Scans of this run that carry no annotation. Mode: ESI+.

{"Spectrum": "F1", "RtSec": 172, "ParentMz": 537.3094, "mass_to_charge": [147.047, 171.153, 204.099, 229.079, 328.047, 382.314, 404.008, 426.353, 483.513, 537.308], "int": [20, 14, 7, 8, 9, 7, 7, 9, 7, 100]}

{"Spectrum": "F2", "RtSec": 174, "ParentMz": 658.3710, "mass_to_charge": [159.082, 259.931, 348.970, 371.177, 382.942, 487.773, 503.870, 514.096, 576.704, 658.364], "int": [7, 8, 7, 10, 9, 9, 10, 8, 7, 100]}

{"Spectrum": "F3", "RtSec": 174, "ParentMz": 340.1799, "mass_to_charge": [163.076, 165.008, 185.018, 251.091, 256.881, 337.168, 338.106, 338.182, 338.673, 340.179], "int": [8, 6, 7, 10, 7, 7, 37, 7, 15, 100]}

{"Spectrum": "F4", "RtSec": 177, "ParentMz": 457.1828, "mass_to_charge": [164.073, 325.071, 332.103, 333.092, 339.771, 379.078, 393.068, 410.109, 411.871, 457.182], "int": [27, 16, 100, 16, 14, 12, 12, 13, 13, 12]}

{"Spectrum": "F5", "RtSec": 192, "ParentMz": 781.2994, "mass_to_charge": [83.937, 203.116, 204.092, 329.094, 430.143, 604.220, 691.281, 737.304, 763.277, 781.296], "int": [15, 14, 14, 18, 14, 14, 16, 14, 22, 100]}

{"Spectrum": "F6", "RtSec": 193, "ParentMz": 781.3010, "mass_to_charge": [155.040, 204.090, 473.194, 553.568, 558.461, 617.201, 680.246, 736.280, 764.296, 781.302], "int": [9, 10, 10, 10, 9, 9, 11, 13, 23, 100]}

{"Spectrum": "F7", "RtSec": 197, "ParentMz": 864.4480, "mass_to_charge": [138.056, 144.068, 168.063, 204.084, 366.144, 860.891, 861.133, 861.385, 861.636, 861.901], "int": [41, 31, 24, 35, 64, 28, 50, 100, 72, 61]}

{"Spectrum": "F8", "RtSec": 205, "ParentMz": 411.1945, "mass_to_charge": [133.107, 145.029, 147.046, 177.056, 178.050, 235.146, 236.148, 261.122, 265.156, 411.196], "int": [9, 15, 58, 100, 10, 70, 14, 11, 68, 92]}

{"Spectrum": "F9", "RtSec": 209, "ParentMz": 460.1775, "mass_to_charge": [145.031, 174.061, 177.055, 227.079, 248.130, 249.132, 314.102, 349.092, 425.136, 460.181], "int": [36, 10, 35, 16, 33, 11, 10, 10, 10, 100]}

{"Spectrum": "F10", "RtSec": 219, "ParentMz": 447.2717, "mass_to_charge": [84.079, 86.095, 139.016, 227.142, 299.015, 310.083, 351.660, 388.154, 445.327, 447.274], "int": [9, 11, 12, 10, 9, 11, 10, 14, 9, 100]}

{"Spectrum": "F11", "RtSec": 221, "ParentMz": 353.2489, "mass_to_charge": [131.088, 139.076, 163.080, 166.087, 211.126, 238.166, 287.200, 314.160, 335.239, 353.247], "int": [8, 8, 6, 6, 6, 8, 11, 11, 12, 100]}

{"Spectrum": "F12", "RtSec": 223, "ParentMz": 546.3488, "mass_to_charge": [156.075, 219.079, 361.114, 415.328, 472.070, 497.132, 510.336, 512.723, 514.128, 546.357], "int": [21, 14, 9, 12, 10, 9, 13, 9, 9, 100]}

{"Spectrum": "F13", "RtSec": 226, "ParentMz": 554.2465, "mass_to_charge": [162.099, 250.933, 432.060, 500.217, 510.764, 518.221, 519.237, 536.238, 537.247, 554.251], "int": [9, 8, 9, 13, 9, 15, 10, 11, 9, 100]}

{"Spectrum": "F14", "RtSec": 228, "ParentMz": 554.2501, "mass_to_charge": [279.017, 317.149, 434.042, 483.031, 500.211, 511.984, 518.226, 536.230, 543.677, 554.244], "int": [13, 11, 12, 14, 20, 11, 28, 31, 12, 100]}

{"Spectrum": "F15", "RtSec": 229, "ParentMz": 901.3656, "mass_to_charge": [143.084, 247.080, 436.058, 556.241, 643.245, 778.303, 841.308, 893.333, 899.348, 901.372], "int": [7, 8, 10, 8, 9, 7, 8, 7, 8, 100]}

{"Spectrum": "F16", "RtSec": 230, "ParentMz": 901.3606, "mass_to_charge": [218.793, 272.064, 388.117, 487.192, 497.988, 501.543, 515.114, 589.750, 707.129, 901.367], "int": [10, 9, 9, 19, 12, 9, 9, 11, 10, 100]}

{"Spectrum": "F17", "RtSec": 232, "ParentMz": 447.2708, "mass_to_charge": [119.083, 177.058, 215.030, 218.043, 324.655, 353.256, 374.201, 411.298, 417.212, 447.273], "int": [6, 9, 6, 8, 6, 11, 8, 8, 7, 100]}

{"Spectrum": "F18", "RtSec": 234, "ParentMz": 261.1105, "mass_to_charge": [105.036, 180.199, 213.984, 221.980, 226.984, 229.955, 236.944, 237.945, 246.012, 261.114], "int": [8, 6, 7, 5, 6, 7, 12, 5, 8, 100]}

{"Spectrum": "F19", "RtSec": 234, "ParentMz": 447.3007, "mass_to_charge": [197.999, 203.065, 258.955, 287.129, 293.026, 332.653, 378.978, 436.454, 445.166, 445.251], "int": [55, 50, 72, 69, 53, 66, 55, 60, 100, 90]}

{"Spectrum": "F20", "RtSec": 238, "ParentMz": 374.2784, "mass_to_charge": [119.086, 145.103, 147.116, 213.165, 247.176, 337.253, 355.266, 356.266, 357.268, 374.280], "int": [7, 6, 7, 11, 7, 8, 100, 23, 5, 7]}

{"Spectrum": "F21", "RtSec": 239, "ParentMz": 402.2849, "mass_to_charge": [121.101, 132.936, 137.043, 137.131, 144.107, 151.942, 155.146, 156.151, 282.037, 402.286], "int": [20, 10, 11, 15, 11, 11, 25, 12, 12, 100]}

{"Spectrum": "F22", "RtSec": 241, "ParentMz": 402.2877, "mass_to_charge": [135.119, 155.146, 162.138, 163.150, 176.948, 202.099, 223.181, 315.029, 369.241, 402.288], "int": [8, 14, 7, 18, 8, 8, 7, 7, 10, 100]}

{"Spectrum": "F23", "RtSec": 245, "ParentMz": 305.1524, "mass_to_charge": [95.090, 105.068, 119.085, 131.087, 158.997, 177.010, 254.143, 288.869, 296.141, 305.153], "int": [9, 7, 11, 10, 28, 19, 8, 8, 11, 100]}

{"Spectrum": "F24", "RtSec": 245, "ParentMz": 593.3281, "mass_to_charge": [204.089, 305.142, 343.167, 344.171, 467.239, 529.204, 545.216, 590.307, 591.315, 593.333], "int": [24, 7, 20, 12, 10, 10, 9, 19, 13, 100]}

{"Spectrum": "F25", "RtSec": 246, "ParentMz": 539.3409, "mass_to_charge": [148.063, 209.130, 319.247, 337.253, 484.305, 485.311, 502.316, 503.321, 520.326, 539.342], "int": [46, 19, 48, 48, 100, 32, 70, 37, 51, 19]}

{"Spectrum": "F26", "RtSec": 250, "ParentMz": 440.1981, "mass_to_charge": [117.033, 145.028, 175.036, 177.055, 178.056, 240.188, 366.284, 376.178, 418.427, 438.270], "int": [10, 24, 9, 100, 8, 7, 6, 8, 6, 7]}

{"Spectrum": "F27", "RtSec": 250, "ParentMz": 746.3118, "mass_to_charge": [209.111, 239.116, 297.125, 459.142, 465.231, 583.172, 583.253, 584.271, 585.253, 672.024], "int": [7, 7, 71, 6, 7, 6, 100, 23, 8, 7]}

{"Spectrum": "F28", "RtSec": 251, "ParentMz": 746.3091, "mass_to_charge": [283.184, 297.119, 298.132, 533.600, 558.203, 583.178, 583.256, 584.262, 652.178, 746.313], "int": [11, 53, 24, 10, 14, 9, 100, 41, 11, 48]}

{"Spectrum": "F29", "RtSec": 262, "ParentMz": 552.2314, "mass_to_charge": [395.228, 396.229, 413.241, 414.242, 431.247, 493.195, 511.203, 512.216, 529.216, 530.220], "int": [23, 17, 50, 15, 19, 21, 25, 14, 100, 22]}

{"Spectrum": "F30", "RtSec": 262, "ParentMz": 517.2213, "mass_to_charge": [142.939, 145.114, 177.053, 247.089, 261.122, 354.860, 429.759, 513.273, 515.224, 517.223], "int": [100, 10, 12, 11, 9, 8, 9, 9, 13, 35]}

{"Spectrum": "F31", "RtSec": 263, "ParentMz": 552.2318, "mass_to_charge": [395.231, 413.237, 414.244, 431.249, 449.261, 493.194, 511.206, 529.215, 530.216, 531.215], "int": [28, 46, 11, 24, 10, 18, 26, 100, 30, 12]}

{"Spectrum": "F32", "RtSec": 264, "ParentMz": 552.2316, "mass_to_charge": [395.228, 413.239, 414.240, 431.249, 493.197, 511.203, 512.209, 529.216, 530.220, 531.215], "int": [29, 37, 18, 22, 23, 31, 12, 100, 23, 13]}

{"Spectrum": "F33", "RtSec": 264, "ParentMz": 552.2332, "mass_to_charge": [395.225, 396.234, 413.241, 431.249, 493.193, 494.197, 511.204, 529.215, 530.218, 531.217], "int": [9, 8, 26, 11, 22, 8, 22, 100, 30, 16]}

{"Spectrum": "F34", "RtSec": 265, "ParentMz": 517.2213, "mass_to_charge": [142.910, 142.941, 302.117, 323.009, 357.284, 431.277, 473.952, 484.110, 494.118, 517.223], "int": [8, 79, 11, 9, 13, 12, 9, 10, 10, 100]}

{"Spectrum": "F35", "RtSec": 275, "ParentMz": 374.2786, "mass_to_charge": [159.117, 199.149, 213.165, 239.181, 245.155, 254.205, 337.254, 355.265, 356.268, 374.279], "int": [5, 5, 5, 9, 9, 6, 5, 100, 27, 8]}

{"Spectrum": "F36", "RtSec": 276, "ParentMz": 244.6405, "mass_to_charge": [81.071, 143.055, 170.080, 196.095, 197.107, 206.115, 215.123, 224.127, 233.131, 242.137], "int": [12, 11, 21, 12, 12, 24, 29, 89, 100, 100]}

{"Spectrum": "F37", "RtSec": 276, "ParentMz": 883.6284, "mass_to_charge": [355.269, 356.283, 373.281, 431.276, 432.287, 475.340, 476.333, 632.923, 855.529, 883.633], "int": [11, 8, 11, 21, 16, 100, 16, 19, 20, 21]}

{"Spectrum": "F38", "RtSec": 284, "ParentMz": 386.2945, "mass_to_charge": [85.027, 95.087, 109.103, 144.103, 183.176, 185.133, 327.218, 367.337, 376.676, 386.293], "int": [5, 3, 4, 4, 5, 3, 5, 4, 5, 100]}

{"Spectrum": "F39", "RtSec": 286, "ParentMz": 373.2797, "mass_to_charge": [145.098, 159.117, 161.136, 199.153, 213.156, 255.207, 355.264, 356.275, 357.285, 373.276], "int": [6, 6, 7, 6, 6, 7, 100, 19, 8, 29]}

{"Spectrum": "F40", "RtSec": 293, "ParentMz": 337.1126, "mass_to_charge": [207.075, 224.928, 248.260, 251.107, 269.114, 292.872, 312.154, 320.174, 325.070, 335.213], "int": [64, 56, 62, 62, 46, 72, 54, 62, 100, 70]}

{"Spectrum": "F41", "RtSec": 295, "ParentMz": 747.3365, "mass_to_charge": [292.034, 299.140, 300.145, 311.157, 461.193, 462.225, 608.990, 609.719, 611.289, 648.316], "int": [8, 100, 15, 7, 16, 11, 9, 10, 8, 8]}

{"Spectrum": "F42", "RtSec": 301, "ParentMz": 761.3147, "mass_to_charge": [144.084, 241.133, 279.134, 287.143, 297.128, 299.139, 300.148, 333.052, 475.175, 476.171], "int": [10, 14, 10, 11, 12, 100, 28, 10, 65, 18]}

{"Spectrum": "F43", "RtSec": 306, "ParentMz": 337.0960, "mass_to_charge": [81.071, 163.018, 177.056, 227.064, 232.100, 247.171, 291.096, 301.153, 320.372, 331.228], "int": [79, 74, 65, 58, 84, 67, 58, 100, 58, 81]}

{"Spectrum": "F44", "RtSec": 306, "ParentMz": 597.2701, "mass_to_charge": [208.055, 279.118, 297.126, 298.123, 303.130, 311.154, 437.195, 471.371, 498.033, 597.271], "int": [12, 8, 18, 13, 7, 16, 9, 8, 7, 100]}

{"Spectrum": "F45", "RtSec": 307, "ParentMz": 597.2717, "mass_to_charge": [162.056, 208.060, 226.120, 239.117, 298.131, 299.139, 311.140, 355.256, 593.809, 597.270], "int": [25, 20, 10, 9, 9, 11, 34, 18, 9, 100]}

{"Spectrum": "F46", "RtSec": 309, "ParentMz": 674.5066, "mass_to_charge": [104.108, 117.097, 133.970, 136.076, 291.224, 411.376, 500.054, 564.235, 635.050, 674.512], "int": [32, 34, 36, 31, 33, 33, 35, 31, 32, 100]}

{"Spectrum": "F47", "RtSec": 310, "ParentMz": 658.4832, "mass_to_charge": [117.091, 118.094, 175.134, 209.117, 233.176, 291.215, 410.778, 419.073, 449.264, 570.799], "int": [100, 16, 58, 11, 21, 25, 13, 13, 11, 12]}

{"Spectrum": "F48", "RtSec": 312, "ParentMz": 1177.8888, "mass_to_charge": [275.203, 339.271, 357.281, 358.285, 359.286, 375.293, 376.294, 785.595, 786.600, 787.602], "int": [2, 3, 100, 25, 3, 11, 3, 31, 16, 4]}

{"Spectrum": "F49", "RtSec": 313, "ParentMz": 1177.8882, "mass_to_charge": [243.213, 339.270, 357.280, 358.284, 359.288, 375.292, 376.294, 785.595, 786.598, 787.602], "int": [2, 4, 100, 25, 3, 10, 3, 34, 16, 5]}

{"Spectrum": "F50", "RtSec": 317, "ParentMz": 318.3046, "mass_to_charge": [87.064, 195.016, 277.147, 283.015, 300.303, 306.159, 306.197, 308.868, 316.241, 318.304], "int": [8, 7, 7, 6, 21, 7, 10, 9, 6, 100]}

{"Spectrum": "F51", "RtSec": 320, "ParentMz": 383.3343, "mass_to_charge": [107.096, 121.103, 128.018, 133.106, 146.998, 201.162, 265.967, 307.231, 381.236, 383.337], "int": [12, 18, 11, 17, 18, 14, 16, 14, 12, 100]}

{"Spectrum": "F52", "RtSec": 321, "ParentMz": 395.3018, "mass_to_charge": [85.028, 122.109, 144.100, 149.050, 198.141, 305.972, 316.117, 374.258, 393.294, 395.298], "int": [68, 20, 24, 23, 19, 21, 25, 23, 25, 100]}

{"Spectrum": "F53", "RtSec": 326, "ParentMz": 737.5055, "mass_to_charge": [117.093, 181.080, 291.223, 503.735, 524.057, 550.249, 564.817, 660.425, 678.366, 737.505], "int": [3, 2, 2, 1, 1, 2, 2, 1, 2, 100]}

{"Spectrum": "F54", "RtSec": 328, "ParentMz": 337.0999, "mass_to_charge": [89.059, 136.006, 144.103, 153.944, 166.999, 199.061, 216.932, 221.151, 275.122, 334.970], "int": [91, 79, 71, 71, 91, 88, 76, 82, 100, 97]}

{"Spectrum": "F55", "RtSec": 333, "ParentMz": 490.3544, "mass_to_charge": [85.028, 121.104, 162.114, 254.024, 313.278, 383.138, 419.183, 442.199, 487.262, 490.355], "int": [20, 16, 10, 11, 17, 10, 18, 21, 12, 100]}

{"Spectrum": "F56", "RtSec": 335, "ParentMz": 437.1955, "mass_to_charge": [147.046, 255.108, 268.263, 299.259, 299.353, 300.268, 317.000, 342.981, 422.260, 437.194], "int": [9, 12, 12, 100, 10, 18, 8, 8, 13, 40]}

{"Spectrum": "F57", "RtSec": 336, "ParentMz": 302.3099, "mass_to_charge": [179.087, 227.756, 252.275, 254.284, 264.267, 269.074, 282.281, 283.286, 284.293, 302.310], "int": [7, 7, 14, 8, 11, 7, 100, 36, 29, 35]}

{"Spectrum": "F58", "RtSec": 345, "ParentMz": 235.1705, "mass_to_charge": [162.915, 169.950, 177.071, 179.109, 180.110, 189.073, 194.934, 219.120, 230.004, 235.172], "int": [9, 7, 6, 47, 7, 6, 7, 11, 7, 100]}

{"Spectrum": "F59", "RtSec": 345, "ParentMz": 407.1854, "mass_to_charge": [138.102, 335.106, 337.213, 339.241, 346.024, 389.365, 393.135, 394.889, 405.187, 407.184], "int": [11, 12, 18, 12, 10, 11, 14, 10, 20, 100]}

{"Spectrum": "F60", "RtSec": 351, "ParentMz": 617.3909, "mass_to_charge": [245.940, 254.932, 277.093, 287.946, 305.967, 415.968, 475.989, 525.338, 539.999, 617.390], "int": [17, 13, 14, 15, 12, 11, 17, 15, 22, 100]}

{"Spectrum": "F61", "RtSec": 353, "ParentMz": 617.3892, "mass_to_charge": [208.924, 247.997, 289.947, 313.279, 331.958, 351.963, 393.951, 540.004, 558.015, 617.393], "int": [29, 30, 43, 36, 34, 35, 31, 66, 51, 100]}

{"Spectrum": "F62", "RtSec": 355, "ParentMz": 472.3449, "mass_to_charge": [81.069, 85.028, 93.073, 144.107, 251.085, 262.899, 301.275, 377.679, 433.238, 472.344], "int": [18, 12, 10, 9, 9, 9, 10, 10, 21, 100]}

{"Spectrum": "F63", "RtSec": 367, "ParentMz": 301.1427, "mass_to_charge": [109.097, 143.103, 160.876, 162.110, 184.074, 197.148, 275.149, 278.163, 293.162, 301.143], "int": [4, 4, 4, 6, 6, 5, 10, 5, 4, 100]}

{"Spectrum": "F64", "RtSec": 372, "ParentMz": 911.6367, "mass_to_charge": [104.105, 184.076, 185.045, 196.004, 496.342, 518.322, 577.048, 687.342, 706.422, 911.635], "int": [9, 6, 6, 6, 8, 11, 5, 6, 8, 100]}

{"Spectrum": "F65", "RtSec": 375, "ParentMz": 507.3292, "mass_to_charge": [81.071, 142.010, 142.032, 207.181, 237.093, 367.286, 369.352, 404.061, 472.544, 507.332], "int": [9, 12, 10, 10, 13, 9, 12, 9, 10, 100]}

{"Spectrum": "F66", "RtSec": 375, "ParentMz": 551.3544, "mass_to_charge": [104.103, 116.075, 138.916, 178.972, 221.043, 409.087, 527.302, 527.523, 543.888, 551.355], "int": [6, 9, 5, 7, 5, 4, 5, 4, 6, 100]}

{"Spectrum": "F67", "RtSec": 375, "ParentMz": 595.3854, "mass_to_charge": [104.102, 195.032, 339.295, 414.287, 494.287, 509.280, 531.344, 575.451, 593.389, 595.387], "int": [6, 6, 7, 6, 6, 12, 6, 7, 6, 100]}

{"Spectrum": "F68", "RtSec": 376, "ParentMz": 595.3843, "mass_to_charge": [223.070, 239.049, 254.966, 313.163, 348.177, 378.915, 507.033, 531.844, 586.622, 595.384], "int": [4, 3, 3, 4, 4, 3, 3, 4, 3, 100]}

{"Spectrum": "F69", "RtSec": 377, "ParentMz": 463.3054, "mass_to_charge": [138.994, 200.104, 274.016, 292.302, 310.314, 322.224, 325.241, 446.314, 461.235, 463.308], "int": [3, 3, 3, 16, 3, 3, 3, 3, 4, 100]}

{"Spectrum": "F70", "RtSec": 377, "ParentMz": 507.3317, "mass_to_charge": [142.029, 200.109, 215.188, 220.223, 381.192, 382.878, 421.220, 463.564, 469.664, 507.333], "int": [2, 4, 2, 2, 2, 2, 2, 2, 2, 100]}

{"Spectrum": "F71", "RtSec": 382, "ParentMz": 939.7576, "mass_to_charge": [321.212, 339.223, 345.241, 357.233, 358.237, 375.246, 376.242, 639.487, 640.494, 641.503], "int": [12, 49, 16, 50, 13, 26, 8, 100, 39, 14]}

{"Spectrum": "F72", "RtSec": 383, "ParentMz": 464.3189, "mass_to_charge": [82.067, 84.079, 155.011, 292.268, 292.301, 293.306, 310.313, 390.276, 446.304, 464.313], "int": [7, 7, 20, 7, 26, 11, 14, 6, 8, 100]}

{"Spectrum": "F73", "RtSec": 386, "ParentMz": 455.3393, "mass_to_charge": [113.019, 140.066, 216.061, 304.150, 313.275, 381.108, 437.191, 437.269, 452.322, 455.339], "int": [10, 12, 10, 10, 23, 14, 10, 15, 20, 100]}

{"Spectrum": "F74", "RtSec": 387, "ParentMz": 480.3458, "mass_to_charge": [161.970, 184.073, 264.256, 267.270, 307.041, 339.295, 341.307, 354.097, 401.737, 480.351], "int": [6, 24, 6, 8, 6, 8, 32, 7, 6, 100]}

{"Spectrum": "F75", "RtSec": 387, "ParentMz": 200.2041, "mass_to_charge": [82.946, 109.065, 120.985, 147.048, 158.957, 159.948, 173.124, 196.973, 200.201], "int": [6, 9, 10, 6, 8, 6, 10, 5, 100]}

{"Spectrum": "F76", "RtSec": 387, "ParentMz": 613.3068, "mass_to_charge": [225.104, 253.138, 299.145, 327.125, 327.175, 328.172, 330.193, 527.666, 543.006, 581.569], "int": [16, 12, 27, 13, 100, 40, 12, 15, 11, 12]}

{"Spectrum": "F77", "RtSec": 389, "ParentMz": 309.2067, "mass_to_charge": [140.995, 149.043, 188.022, 209.074, 227.108, 255.109, 272.003, 273.173, 292.250, 309.206], "int": [10, 8, 8, 8, 10, 9, 7, 10, 10, 100]}

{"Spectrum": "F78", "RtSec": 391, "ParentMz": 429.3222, "mass_to_charge": [85.030, 117.997, 232.993, 317.752, 371.186, 426.358, 426.404, 427.218, 427.361, 429.322], "int": [37, 11, 10, 9, 12, 23, 11, 10, 95, 100]}

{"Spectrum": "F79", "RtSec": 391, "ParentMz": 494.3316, "mass_to_charge": [86.100, 104.108, 184.074, 189.115, 219.082, 258.122, 322.309, 353.308, 437.200, 478.325], "int": [12, 39, 100, 12, 15, 20, 21, 87, 14, 17]}

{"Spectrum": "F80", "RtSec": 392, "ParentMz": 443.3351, "mass_to_charge": [91.054, 135.005, 165.092, 166.092, 227.165, 227.213, 299.189, 340.074, 441.369, 443.339], "int": [8, 9, 62, 10, 12, 9, 8, 10, 11, 100]}

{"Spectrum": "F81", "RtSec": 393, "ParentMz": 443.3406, "mass_to_charge": [85.028, 125.036, 165.090, 166.093, 309.117, 320.150, 323.130, 406.835, 430.337, 443.337], "int": [9, 12, 34, 8, 7, 8, 9, 9, 8, 100]}

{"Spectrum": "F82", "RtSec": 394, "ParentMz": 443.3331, "mass_to_charge": [165.081, 205.118, 229.049, 295.279, 390.175, 425.706, 441.209, 441.296, 441.325, 443.337], "int": [11, 7, 8, 7, 6, 6, 10, 8, 11, 100]}

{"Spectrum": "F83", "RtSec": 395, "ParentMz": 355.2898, "mass_to_charge": [83.085, 101.044, 103.075, 119.090, 175.018, 179.105, 220.945, 288.923, 297.029, 331.312], "int": [50, 62, 62, 68, 60, 60, 42, 100, 58, 68]}

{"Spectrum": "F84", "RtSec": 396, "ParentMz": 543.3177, "mass_to_charge": [91.041, 109.105, 211.023, 313.277, 368.323, 490.799, 497.311, 541.303, 541.348, 543.313], "int": [10, 13, 10, 31, 10, 11, 36, 11, 19, 100]}

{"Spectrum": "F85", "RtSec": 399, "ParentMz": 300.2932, "mass_to_charge": [120.993, 123.119, 151.152, 165.167, 180.090, 181.164, 282.256, 283.270, 284.266, 300.291], "int": [6, 5, 10, 4, 4, 4, 9, 19, 4, 100]}

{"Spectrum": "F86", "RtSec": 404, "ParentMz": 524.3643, "mass_to_charge": [89.050, 142.027, 155.013, 184.075, 185.080, 279.155, 341.309, 421.271, 508.306, 522.361], "int": [7, 7, 10, 100, 11, 11, 35, 14, 9, 18]}

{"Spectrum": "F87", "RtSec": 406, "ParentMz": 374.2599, "mass_to_charge": [95.086, 116.986, 127.152, 246.239, 263.243, 264.239, 337.211, 372.282, 372.314, 374.263], "int": [8, 12, 10, 11, 10, 9, 34, 10, 11, 100]}

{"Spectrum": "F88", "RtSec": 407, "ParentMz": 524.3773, "mass_to_charge": [106.050, 184.074, 185.076, 341.308, 342.305, 421.281, 508.303, 521.275, 522.346, 524.377], "int": [9, 100, 8, 21, 6, 7, 6, 5, 7, 38]}

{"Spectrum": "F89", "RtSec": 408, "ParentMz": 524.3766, "mass_to_charge": [88.040, 106.052, 125.000, 184.075, 185.076, 341.306, 342.322, 425.212, 509.404, 522.368], "int": [4, 9, 14, 100, 4, 17, 5, 5, 4, 5]}

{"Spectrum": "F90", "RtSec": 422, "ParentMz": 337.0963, "mass_to_charge": [82.922, 111.118, 136.919, 173.098, 183.870, 197.192, 216.075, 273.701, 303.305, 310.364], "int": [74, 88, 68, 100, 68, 68, 76, 74, 85, 94]}

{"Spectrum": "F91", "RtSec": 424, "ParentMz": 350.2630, "mass_to_charge": [89.055, 109.103, 139.137, 175.035, 184.069, 223.047, 239.248, 300.995, 313.245, 350.261], "int": [14, 24, 14, 16, 14, 36, 20, 16, 15, 100]}

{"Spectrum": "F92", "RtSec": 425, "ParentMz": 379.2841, "mass_to_charge": [97.064, 144.000, 149.131, 169.087, 223.056, 322.978, 356.996, 376.777, 377.267, 379.289], "int": [7, 7, 6, 9, 6, 8, 7, 6, 19, 100]}

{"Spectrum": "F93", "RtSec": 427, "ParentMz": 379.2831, "mass_to_charge": [82.074, 121.027, 134.992, 148.049, 264.246, 277.001, 343.206, 369.728, 377.230, 379.283], "int": [10, 8, 7, 7, 7, 7, 7, 9, 7, 100]}

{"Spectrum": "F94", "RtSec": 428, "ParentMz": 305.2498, "mass_to_charge": [97.107, 120.013, 147.114, 151.148, 175.113, 193.124, 221.153, 235.167, 276.142, 305.251], "int": [7, 8, 8, 12, 6, 10, 11, 8, 6, 100]}

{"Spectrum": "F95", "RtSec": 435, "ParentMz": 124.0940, "mass_to_charge": [116.970], "int": [100]}

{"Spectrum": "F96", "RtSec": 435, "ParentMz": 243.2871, "mass_to_charge": [131.107, 134.067, 135.088, 243.290], "int": [20, 29, 20, 100]}

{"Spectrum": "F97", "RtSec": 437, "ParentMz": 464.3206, "mass_to_charge": [251.226, 287.144, 294.292, 294.323, 295.318, 339.283, 404.277, 421.053, 427.354, 464.314], "int": [59, 52, 57, 100, 59, 65, 72, 54, 80, 61]}

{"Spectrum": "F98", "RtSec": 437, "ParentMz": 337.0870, "mass_to_charge": [121.104, 155.014, 163.124, 204.883, 213.112, 299.327, 317.216, 325.813, 335.293], "int": [77, 70, 87, 63, 73, 100, 60, 97, 57]}

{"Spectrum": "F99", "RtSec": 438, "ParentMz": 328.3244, "mass_to_charge": [95.016, 121.101, 179.105, 266.247, 270.281, 288.956, 310.319, 311.295, 312.301, 328.322], "int": [6, 6, 5, 6, 6, 9, 9, 20, 6, 100]}

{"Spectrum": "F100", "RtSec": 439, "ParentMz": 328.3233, "mass_to_charge": [80.949, 109.108, 208.217, 236.007, 271.185, 286.323, 291.313, 310.328, 311.298, 328.324], "int": [4, 4, 5, 4, 7, 4, 5, 6, 8, 100]}

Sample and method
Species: Homo sapiens
MS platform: impact
Sample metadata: material: feces; time: day 2; clinical group: healthy; extract: ethanol-water (9:1); method: C18 reverse phase, ESI positive, Maxis Impact HD
Dataset: Malawi Legume Study
MassIVE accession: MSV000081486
